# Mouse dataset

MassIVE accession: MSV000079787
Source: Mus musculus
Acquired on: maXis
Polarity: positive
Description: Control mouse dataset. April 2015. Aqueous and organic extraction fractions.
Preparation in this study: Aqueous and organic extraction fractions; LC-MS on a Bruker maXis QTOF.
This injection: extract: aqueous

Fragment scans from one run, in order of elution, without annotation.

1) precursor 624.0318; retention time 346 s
m/z 331.9541, 24 / 393.9697, 43 / 413.9735, 24 / 415.9708, 27 / 455.9868, 34 / 475.9932, 28 / 477.9886, 48 / 540.0056, 132 / 558.0165, 43 / 622.0284, 1000 / 624.0332, 27

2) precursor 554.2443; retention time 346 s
m/z 151.0096, 108 / 162.9160, 110 / 187.1055, 106 / 206.9273, 115 / 220.9298, 118 / 232.9300, 106 / 255.1093, 98 / 259.9896, 98 / 260.9082, 105 / 287.9174, 113 / 306.0795, 113 / 352.9125, 98 / 388.1271, 120 / 423.4136, 98 / 445.8205, 99 / 449.2982, 101 / 481.5508, 103 / 493.2511, 110 / 504.9353, 110 / 518.2257, 159 / 536.2446, 342 / 554.2454, 1000

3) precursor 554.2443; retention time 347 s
m/z 155.0967, 127 / 186.0968, 94 / 188.9157, 88 / 190.1202, 89 / 234.9543, 88 / 249.1840, 101 / 263.8676, 104 / 323.8867, 109 / 328.3396, 98 / 337.0699, 109 / 348.7892, 95 / 359.9081, 88 / 365.9782, 85 / 374.9685, 82 / 391.3960, 106 / 410.3620, 92 / 470.9967, 86 / 498.6715, 89 / 500.2171, 106 / 536.2314, 126 / 537.4352, 95 / 554.2443, 1000

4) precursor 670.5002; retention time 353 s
m/z 110.0700, 103 / 114.8738, 103 / 125.0624, 100 / 129.1008, 105 / 204.1312, 116 / 305.0255, 115 / 360.1611, 102 / 360.2140, 150 / 383.8301, 110 / 400.2295, 128 / 445.4382, 118 / 459.2579, 100 / 495.3041, 110 / 502.9338, 107 / 507.2366, 125 / 514.7767, 123 / 519.0480, 107 / 558.0227, 133 / 563.4174, 116 / 622.0249, 1000 / 623.0325, 220 / 652.3430, 138

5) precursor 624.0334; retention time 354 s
m/z 393.9680, 24 / 413.9788, 22 / 455.9875, 25 / 475.9918, 24 / 477.9891, 51 / 540.0058, 134 / 558.0113, 50 / 622.0287, 1000 / 624.0312, 32

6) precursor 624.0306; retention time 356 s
m/z 331.9527, 21 / 393.9702, 33 / 413.9759, 22 / 415.9715, 25 / 475.9933, 34 / 477.9880, 49 / 540.0052, 133 / 541.0086, 21 / 558.0162, 60 / 622.0284, 1000 / 624.0328, 34

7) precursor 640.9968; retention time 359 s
m/z 120.0845, 500 / 127.0467, 484 / 130.1113, 477 / 219.0466, 516 / 258.9286, 477 / 286.2683, 562 / 304.8831, 484 / 354.9979, 484 / 362.9236, 609 / 380.2359, 500 / 409.3388, 469 / 417.0006, 492 / 432.3552, 516 / 488.8631, 484 / 533.9393, 531 / 539.0977, 828 / 558.3179, 477 / 562.0249, 695 / 602.0152, 1000 / 602.2003, 477 / 603.0336, 938 / 622.0322, 672

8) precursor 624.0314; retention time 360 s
m/z 393.9697, 24 / 455.9861, 23 / 475.9914, 30 / 477.9883, 48 / 540.0051, 124 / 558.0141, 40 / 622.0294, 1000 / 624.0318, 28

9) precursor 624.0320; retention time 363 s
m/z 331.9538, 22 / 393.9702, 32 / 413.9767, 22 / 415.9737, 24 / 455.9871, 27 / 475.9945, 28 / 477.9878, 54 / 540.0059, 131 / 541.0071, 21 / 558.0156, 42 / 622.0291, 1000 / 624.0322, 27

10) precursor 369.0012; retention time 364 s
m/z 163.1474, 510 / 172.9005, 450 / 211.9649, 530 / 212.9222, 517 / 229.9218, 1000 / 230.9237, 497 / 237.9965, 444 / 243.9302, 656 / 247.9349, 643 / 248.9215, 430 / 266.9317, 430 / 269.9413, 589 / 272.9316, 430 / 279.9747, 537 / 281.1732, 477 / 284.8897, 457 / 289.9792, 457 / 297.9864, 708 / 309.9507, 537 / 331.9477, 795

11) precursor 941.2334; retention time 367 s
m/z 103.0515, 156 / 120.0800, 1000 / 129.0578, 156 / 129.0988, 221 / 136.0719, 204 / 173.0901, 170 / 187.1425, 213 / 201.1255, 177 / 216.0988, 184 / 233.1304, 187 / 237.1273, 174 / 247.1085, 176 / 249.1208, 211 / 256.0872, 184 / 330.1404, 156 / 403.1439, 156 / 410.1740, 153 / 815.9291, 203 / 816.4236, 248 / 845.3795, 169 / 866.4554, 162 / 866.9684, 224

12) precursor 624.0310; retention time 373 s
m/z 393.9709, 43 / 413.9767, 20 / 415.9717, 26 / 455.9881, 32 / 475.9938, 29 / 477.9871, 57 / 540.0047, 130 / 558.0159, 47 / 622.0287, 1000 / 624.0312, 22

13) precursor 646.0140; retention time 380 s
m/z 110.0702, 184 / 144.0788, 120 / 149.0862, 125 / 210.1117, 186 / 217.1305, 113 / 227.0779, 118 / 250.8048, 116 / 250.9412, 114 / 276.1534, 111 / 283.1390, 133 / 359.0367, 113 / 381.1719, 111 / 381.8950, 131 / 393.9756, 116 / 431.9251, 136 / 450.2440, 155 / 481.0097, 122 / 543.7380, 140 / 555.1531, 125 / 575.8912, 116 / 602.0239, 133 / 644.0077, 1000

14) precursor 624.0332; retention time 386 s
m/z 393.9698, 41 / 413.9748, 33 / 415.9706, 23 / 455.9854, 37 / 475.9935, 32 / 477.9872, 57 / 540.0052, 140 / 541.0071, 24 / 558.0151, 55 / 622.0288, 1000 / 624.0339, 25

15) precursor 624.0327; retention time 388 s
m/z 393.9709, 27 / 455.9872, 23 / 475.9926, 28 / 477.9873, 43 / 540.0057, 127 / 558.0146, 37 / 622.0290, 1000 / 624.0331, 32

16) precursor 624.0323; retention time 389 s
m/z 393.9690, 27 / 455.9871, 26 / 475.9929, 33 / 477.9897, 64 / 540.0057, 121 / 541.0045, 20 / 558.0152, 39 / 622.0283, 1000 / 624.0347, 29

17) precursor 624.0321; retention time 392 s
m/z 331.9549, 22 / 393.9699, 31 / 415.9746, 24 / 455.9878, 30 / 475.9927, 26 / 477.9890, 41 / 540.0057, 133 / 541.0081, 22 / 558.0161, 41 / 622.0286, 1000 / 624.0339, 29

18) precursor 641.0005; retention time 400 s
m/z 110.0722, 492 / 113.0720, 484 / 129.1052, 508 / 227.7951, 492 / 315.9807, 609 / 344.1588, 484 / 385.7352, 570 / 391.2387, 484 / 395.8607, 492 / 430.1647, 508 / 432.3262, 562 / 465.0467, 516 / 500.2685, 1000 / 512.4044, 500 / 514.0681, 609 / 534.0358, 531 / 562.0248, 484 / 572.2955, 508 / 593.0383, 547 / 602.0168, 680 / 603.0214, 516 / 622.0397, 859

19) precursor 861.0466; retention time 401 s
m/z 110.0696, 275 / 129.1006, 1000 / 136.0737, 272 / 156.1245, 225 / 215.1421, 246 / 227.0627, 312 / 227.1066, 344 / 231.0587, 219 / 242.1478, 187 / 244.0848, 184 / 258.0989, 195 / 441.2150, 209 / 601.3888, 215 / 620.3455, 271 / 622.0413, 244 / 625.3422, 184 / 686.3801, 244 / 695.4772, 195 / 710.7491, 209 / 766.2343, 225 / 770.8854, 188 / 780.3077, 180

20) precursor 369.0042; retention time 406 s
m/z 100.9676, 529 / 209.8925, 579 / 229.9241, 579 / 240.8420, 669 / 247.9274, 827 / 250.1496, 562 / 255.8536, 595 / 258.8806, 554 / 264.9583, 636 / 269.9326, 645 / 271.9413, 529 / 276.9780, 529 / 285.1181, 529 / 305.9439, 595 / 312.9360, 1000 / 318.9879, 554 / 326.9925, 529 / 330.3805, 595 / 337.9729, 545 / 355.9568, 537 / 367.3198, 604

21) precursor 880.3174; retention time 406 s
m/z 129.1023, 1000 / 199.1022, 265 / 200.0798, 210 / 211.1384, 286 / 221.1282, 248 / 230.1531, 267 / 240.1380, 229 / 250.0740, 201 / 293.1654, 187 / 308.1514, 284 / 329.1445, 196 / 352.1501, 194 / 385.1747, 187 / 420.2133, 206 / 464.2274, 203 / 487.9572, 189 / 602.2533, 265 / 683.3663, 260 / 712.3525, 227 / 752.1185, 187 / 762.3574, 182 / 828.4956, 189

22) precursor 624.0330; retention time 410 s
m/z 331.9514, 29 / 393.9702, 37 / 455.9846, 28 / 475.9946, 32 / 477.9880, 65 / 540.0052, 128 / 541.0107, 23 / 558.0156, 45 / 622.0287, 1000 / 624.0330, 27

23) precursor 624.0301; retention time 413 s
m/z 393.9701, 25 / 413.9770, 20 / 475.9923, 40 / 477.9870, 51 / 540.0052, 112 / 558.0126, 41 / 622.0290, 1000 / 624.0339, 33

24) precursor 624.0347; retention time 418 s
m/z 393.9685, 24 / 455.9893, 34 / 475.9915, 40 / 477.9885, 51 / 540.0056, 128 / 541.0058, 22 / 558.0169, 46 / 622.0286, 1000 / 624.0325, 31

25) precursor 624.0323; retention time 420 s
m/z 331.9525, 23 / 393.9703, 30 / 455.9881, 28 / 475.9911, 36 / 477.9891, 51 / 540.0048, 126 / 558.0145, 45 / 622.0286, 1000 / 624.0320, 27

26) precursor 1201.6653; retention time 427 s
m/z 104.0514, 349 / 114.0562, 257 / 120.0798, 412 / 129.0648, 232 / 129.0989, 381 / 133.0640, 270 / 136.0766, 369 / 171.0786, 266 / 187.1490, 331 / 214.1224, 270 / 227.0995, 230 / 244.0916, 1000 / 246.1087, 302 / 263.1053, 221 / 340.1536, 230 / 357.1417, 401 / 360.1520, 216 / 374.1726, 243 / 410.1301, 219 / 428.1446, 281 / 450.2350, 367 / 1090.4181, 257

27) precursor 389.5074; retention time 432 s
m/z 113.0065, 538 / 149.0196, 1000 / 178.8334, 496 / 205.9124, 538 / 208.0111, 504 / 212.9164, 538 / 242.8382, 521 / 245.9401, 849 / 247.9333, 731 / 248.9872, 496 / 269.9544, 782 / 279.9779, 546 / 303.1932, 529 / 312.0416, 521 / 329.0074, 546 / 331.7022, 513 / 336.1390, 563

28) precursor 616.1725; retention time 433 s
m/z 116.9652, 96 / 171.7953, 108 / 186.9178, 91 / 198.0049, 93 / 232.9241, 120 / 245.1137, 94 / 395.8744, 91 / 446.9141, 94 / 453.9382, 102 / 455.3131, 103 / 469.4391, 108 / 471.1872, 99 / 475.7732, 103 / 499.8593, 121 / 555.1548, 115 / 557.1566, 703 / 557.6412, 94 / 558.1700, 226 / 583.2985, 108 / 614.1567, 214 / 614.1954, 100 / 616.1746, 1000

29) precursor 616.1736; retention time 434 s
m/z 115.0509, 46 / 143.0848, 41 / 160.9205, 43 / 278.9418, 50 / 292.8785, 47 / 300.9069, 38 / 415.5065, 46 / 420.0992, 37 / 442.1892, 40 / 444.8590, 50 / 445.8460, 44 / 457.5240, 39 / 486.1345, 39 / 498.1524, 54 / 530.3768, 40 / 533.8287, 37 / 555.1611, 45 / 556.5090, 40 / 557.1624, 286 / 558.1685, 219 / 614.1785, 92 / 616.1746, 1000

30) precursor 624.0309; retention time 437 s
m/z 393.9707, 28 / 455.9870, 25 / 475.9951, 33 / 477.9885, 60 / 540.0035, 115 / 541.0076, 25 / 558.0153, 46 / 622.0289, 1000 / 624.0325, 30

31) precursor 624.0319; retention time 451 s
m/z 393.9683, 26 / 413.9767, 25 / 455.9870, 24 / 475.9923, 26 / 477.9878, 61 / 540.0051, 128 / 558.0146, 47 / 622.0288, 1000 / 624.0319, 33

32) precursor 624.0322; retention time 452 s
m/z 393.9705, 27 / 455.9824, 23 / 475.9927, 33 / 477.9892, 55 / 540.0048, 134 / 558.0156, 37 / 622.0289, 1000 / 624.0300, 27

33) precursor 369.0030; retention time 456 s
m/z 114.9550, 794 / 133.0633, 637 / 188.9177, 647 / 218.9819, 853 / 221.9311, 686 / 229.9210, 1000 / 247.9396, 892 / 248.9739, 961 / 254.9243, 774 / 268.0059, 657 / 271.9219, 853 / 288.8878, 755 / 302.9196, 696 / 304.8625, 774 / 324.6863, 716 / 334.9654, 637 / 336.9461, 980 / 341.2288, 696 / 355.9448, 686

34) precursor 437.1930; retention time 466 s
m/z 170.0002, 33 / 188.0189, 31 / 204.9544, 30 / 209.8783, 31 / 229.9602, 33 / 239.9587, 30 / 249.9170, 30 / 257.9084, 29 / 273.9258, 33 / 276.9546, 41 / 277.9159, 38 / 289.9372, 32 / 303.1113, 37 / 303.9043, 32 / 309.0293, 30 / 322.9960, 34 / 325.6806, 34 / 325.9213, 35 / 335.8548, 33 / 349.0650, 33 / 354.0428, 31 / 437.1921, 1000

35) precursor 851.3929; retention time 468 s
m/z 119.0494, 40 / 120.0793, 51 / 129.1033, 138 / 136.0744, 108 / 185.0912, 72 / 226.1240, 39 / 271.1199, 49 / 293.1111, 55 / 345.1457, 62 / 383.1447, 43 / 423.2340, 40 / 437.1935, 1000 / 438.1947, 314 / 597.3408, 61 / 631.5394, 40 / 675.3381, 51 / 697.5318, 41 / 712.4277, 39 / 749.9010, 40 / 787.7034, 39 / 796.2165, 40 / 806.8373, 47

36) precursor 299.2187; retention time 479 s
m/z 95.0465, 89 / 123.1117, 92 / 132.9601, 74 / 140.9158, 100 / 148.9381, 74 / 156.8841, 77 / 158.9268, 209 / 166.8929, 83 / 172.8875, 86 / 180.9021, 92 / 188.9205, 86 / 190.9582, 107 / 201.0411, 85 / 207.0565, 80 / 218.9173, 171 / 232.9455, 85 / 236.9234, 79 / 237.9169, 97 / 258.8456, 85 / 267.1596, 85 / 279.2313, 88 / 299.2177, 1000

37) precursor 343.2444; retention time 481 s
m/z 98.0758, 20 / 141.9896, 20 / 142.9729, 21 / 152.0535, 22 / 184.2097, 38 / 186.2189, 113 / 187.2270, 38 / 189.0354, 25 / 202.2210, 54 / 202.9163, 25 / 209.8812, 24 / 232.9486, 22 / 245.9434, 23 / 249.8792, 21 / 250.9406, 22 / 254.8587, 24 / 290.1849, 21 / 295.1967, 24 / 296.1550, 21 / 313.2158, 25 / 320.3828, 24 / 343.2454, 1000

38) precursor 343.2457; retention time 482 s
m/z 147.0762, 10 / 159.0101, 10 / 165.8737, 10 / 174.8847, 11 / 184.2087, 22 / 186.2204, 58 / 202.2160, 18 / 203.2113, 11 / 215.9445, 10 / 222.9166, 12 / 244.8833, 11 / 247.1621, 10 / 259.0890, 10 / 274.8950, 11 / 278.8722, 13 / 280.8932, 10 / 280.9733, 13 / 293.3293, 10 / 295.1881, 10 / 340.2420, 13 / 341.6532, 10 / 343.2458, 1000

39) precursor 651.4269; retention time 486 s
m/z 622.0146, 7 / 651.4267, 1000

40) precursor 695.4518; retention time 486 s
m/z 410.8504, 5 / 525.3701, 5 / 693.4409, 6 / 695.4523, 1000

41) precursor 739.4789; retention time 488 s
m/z 101.0725, 6 / 115.0382, 8 / 141.0968, 9 / 149.0862, 7 / 150.0490, 6 / 159.0904, 8 / 201.1200, 12 / 230.1140, 6 / 297.1901, 6 / 384.0176, 7 / 428.1902, 6 / 544.6667, 6 / 598.5621, 6 / 606.1868, 6 / 607.3928, 9 / 609.3563, 8 / 622.0370, 7 / 638.6310, 8 / 641.8741, 7 / 676.3616, 6 / 717.4568, 7 / 739.4778, 1000

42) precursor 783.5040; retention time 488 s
m/z 129.0980, 28 / 133.0863, 12 / 178.1980, 11 / 227.1169, 12 / 245.1699, 12 / 298.0931, 11 / 330.1383, 12 / 341.1419, 11 / 364.1913, 12 / 406.7899, 12 / 409.2121, 13 / 413.2379, 11 / 423.2011, 17 / 487.2016, 11 / 513.8925, 12 / 581.7473, 11 / 587.2980, 11 / 641.2641, 11 / 676.3132, 13 / 700.6836, 12 / 781.8401, 13 / 783.5036, 1000

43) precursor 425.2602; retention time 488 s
m/z 133.0853, 65 / 144.0769, 64 / 218.0964, 57 / 219.1352, 59 / 231.8775, 57 / 240.1075, 57 / 260.8474, 60 / 275.3273, 64 / 280.8464, 59 / 291.1925, 63 / 314.2125, 69 / 321.8951, 59 / 325.3597, 77 / 329.8925, 69 / 331.2098, 113 / 370.0293, 64 / 378.7126, 74 / 383.7642, 85 / 422.2532, 73 / 422.7579, 104 / 423.2594, 58 / 425.2590, 1000

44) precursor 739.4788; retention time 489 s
m/z 136.0745, 15 / 159.0934, 12 / 185.1588, 9 / 244.0928, 11 / 324.3672, 10 / 324.9122, 8 / 337.8855, 9 / 353.1257, 9 / 400.8313, 9 / 447.7687, 8 / 482.9454, 8 / 498.1789, 8 / 512.7156, 9 / 529.6165, 9 / 545.7261, 8 / 587.3528, 10 / 602.5857, 9 / 622.0454, 9 / 643.4027, 8 / 652.5469, 9 / 659.8780, 8 / 739.4800, 1000

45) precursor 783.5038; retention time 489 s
m/z 120.0794, 24 / 121.1037, 18 / 129.1000, 33 / 157.1334, 25 / 159.0887, 21 / 161.0999, 24 / 178.0173, 17 / 183.1091, 23 / 242.1503, 17 / 243.1068, 18 / 347.1339, 19 / 448.1099, 18 / 461.7311, 18 / 468.7582, 17 / 525.9907, 17 / 552.9796, 17 / 593.8969, 20 / 603.7343, 18 / 622.0241, 19 / 688.8544, 18 / 714.1496, 20 / 783.5046, 1000

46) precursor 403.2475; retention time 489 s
m/z 102.0634, 300 / 115.9613, 391 / 116.9687, 565 / 117.9595, 407 / 121.9531, 249 / 123.9965, 289 / 149.9599, 253 / 159.9709, 320 / 160.9655, 261 / 176.9462, 257 / 194.9391, 285 / 259.9898, 265 / 262.1282, 281 / 271.9725, 482 / 289.8932, 257 / 290.0085, 253 / 317.9013, 269 / 333.3255, 399 / 375.9615, 383 / 390.2319, 356 / 400.2354, 328 / 403.2447, 1000

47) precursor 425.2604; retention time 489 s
m/z 130.0433, 121 / 203.9608, 149 / 214.9162, 261 / 277.9589, 123 / 279.3276, 135 / 295.1931, 276 / 297.2038, 127 / 300.7827, 119 / 311.0323, 123 / 313.2083, 302 / 314.2084, 207 / 322.8921, 129 / 325.3647, 229 / 331.2183, 177 / 348.9606, 127 / 357.0010, 147 / 358.1060, 123 / 364.1267, 121 / 380.7292, 127 / 415.2673, 165 / 422.7555, 139 / 425.2612, 1000

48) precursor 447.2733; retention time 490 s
m/z 102.0693, 148 / 118.0353, 210 / 128.9517, 161 / 133.0816, 151 / 240.8420, 178 / 262.9763, 158 / 276.8650, 168 / 285.9220, 153 / 307.8023, 156 / 315.9691, 217 / 318.8849, 158 / 323.2291, 185 / 341.2325, 281 / 359.2503, 173 / 401.4810, 168 / 422.7631, 195 / 444.2717, 161 / 444.7816, 296 / 445.3104, 543 / 445.4050, 170 / 445.7621, 151 / 447.2754, 1000

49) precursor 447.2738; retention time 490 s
m/z 102.0735, 165 / 157.0237, 178 / 174.0724, 173 / 183.0688, 138 / 198.9274, 161 / 233.0541, 158 / 251.0887, 146 / 273.8632, 148 / 276.9579, 185 / 293.8203, 215 / 304.8762, 158 / 318.1783, 168 / 324.3608, 267 / 325.0846, 163 / 325.3646, 136 / 325.9173, 136 / 330.7897, 146 / 334.1828, 165 / 373.0255, 227 / 444.7641, 504 / 445.2804, 262 / 447.2692, 1000

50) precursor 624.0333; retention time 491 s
m/z 393.9716, 22 / 413.9760, 23 / 415.9722, 28 / 475.9917, 26 / 477.9879, 61 / 540.0048, 126 / 558.0179, 46 / 622.0288, 1000 / 624.0331, 30

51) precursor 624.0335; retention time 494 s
m/z 393.9684, 20 / 415.9712, 23 / 455.9887, 27 / 475.9939, 32 / 477.9896, 52 / 540.0055, 140 / 541.0090, 22 / 558.0131, 43 / 622.0288, 1000 / 624.0363, 38

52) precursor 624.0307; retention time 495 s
m/z 393.9688, 24 / 413.9745, 20 / 415.9696, 22 / 455.9865, 24 / 475.9946, 20 / 477.9884, 46 / 540.0059, 119 / 541.0092, 22 / 558.0174, 44 / 622.0297, 1000 / 624.0341, 31

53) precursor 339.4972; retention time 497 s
m/z 142.9636, 227 / 146.9290, 204 / 162.9186, 197 / 181.8913, 188 / 181.9315, 197 / 183.0769, 194 / 186.2209, 1000 / 188.9199, 204 / 200.1997, 201 / 200.9367, 188 / 206.9162, 223 / 207.9367, 201 / 212.9330, 188 / 232.9152, 191 / 244.8959, 207 / 251.0068, 191 / 258.9449, 214 / 260.8669, 188 / 264.8777, 191 / 298.9254, 191 / 315.0691, 223 / 337.1216, 214

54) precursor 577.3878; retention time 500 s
m/z 133.0867, 121 / 158.9299, 136 / 202.9647, 123 / 223.1486, 119 / 300.2793, 119 / 313.0201, 132 / 318.8818, 147 / 321.0605, 123 / 329.3400, 123 / 370.8188, 134 / 407.8551, 145 / 409.3516, 149 / 420.4140, 158 / 425.1732, 152 / 431.9629, 125 / 444.8303, 127 / 473.4672, 127 / 480.3603, 121 / 495.1546, 138 / 531.9233, 152 / 540.0001, 121 / 577.3865, 1000

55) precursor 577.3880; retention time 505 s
m/z 203.9895, 77 / 231.9110, 75 / 259.9259, 87 / 298.8498, 77 / 306.9547, 83 / 310.0027, 73 / 338.8707, 73 / 358.1703, 84 / 367.8813, 101 / 371.9194, 77 / 373.3678, 75 / 401.9601, 97 / 404.8542, 80 / 437.8731, 84 / 437.9064, 77 / 438.8857, 73 / 440.5382, 84 / 445.3173, 100 / 469.1250, 80 / 488.3492, 83 / 494.0126, 81 / 577.3918, 1000

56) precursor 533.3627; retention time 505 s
m/z 115.0788, 101 / 158.0080, 111 / 173.0080, 102 / 173.0263, 101 / 184.0747, 104 / 219.1118, 97 / 285.9526, 99 / 296.9193, 115 / 317.0399, 116 / 317.9229, 97 / 334.8381, 97 / 375.9565, 99 / 382.8567, 116 / 397.0118, 95 / 411.8922, 123 / 424.3241, 104 / 461.4707, 97 / 476.7771, 120 / 489.5022, 97 / 495.0571, 104 / 531.8204, 102 / 533.3703, 1000

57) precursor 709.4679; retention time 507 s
m/z 132.0804, 78 / 133.0634, 71 / 169.1358, 85 / 184.0703, 70 / 185.1401, 79 / 187.0214, 71 / 240.1108, 81 / 241.0801, 71 / 366.2303, 86 / 374.9731, 71 / 382.4051, 71 / 510.1282, 73 / 534.7955, 72 / 551.9977, 90 / 571.5873, 73 / 576.3123, 71 / 583.4627, 70 / 599.3565, 85 / 622.0828, 74 / 628.7172, 70 / 696.9541, 75 / 709.4685, 1000

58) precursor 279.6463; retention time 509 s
m/z 104.1047, 412 / 112.9916, 368 / 118.9186, 417 / 124.9981, 506 / 135.9231, 189 / 136.9303, 325 / 140.9221, 182 / 154.9418, 325 / 158.9977, 174 / 162.9462, 404 / 164.9472, 179 / 174.9036, 292 / 180.9606, 389 / 184.0737, 1000 / 184.9509, 174 / 185.0751, 174 / 192.9570, 202 / 198.9640, 251 / 210.9292, 212 / 210.9670, 570 / 228.9353, 202 / 240.0933, 238

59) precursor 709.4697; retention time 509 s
m/z 102.9016, 98 / 111.0958, 89 / 127.0783, 85 / 158.0930, 86 / 185.1346, 89 / 187.1385, 88 / 248.8516, 94 / 291.0230, 90 / 357.8803, 96 / 367.6751, 90 / 381.1024, 88 / 478.2905, 89 / 482.2944, 88 / 516.1693, 117 / 559.6315, 85 / 595.9896, 101 / 602.2785, 96 / 621.2640, 89 / 626.0652, 84 / 677.3389, 90 / 692.3958, 85 / 709.4675, 1000

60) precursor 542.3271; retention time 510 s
m/z 103.0693, 43 / 104.1070, 149 / 124.9981, 55 / 146.9811, 69 / 157.0961, 40 / 184.0747, 253 / 184.1259, 44 / 185.0822, 52 / 277.0938, 59 / 327.1837, 42 / 337.2794, 51 / 338.2810, 73 / 363.3641, 45 / 367.1930, 54 / 385.7789, 51 / 402.9702, 43 / 407.2443, 45 / 483.2464, 253 / 484.2450, 59 / 539.8306, 79 / 540.3333, 47 / 542.3337, 1000
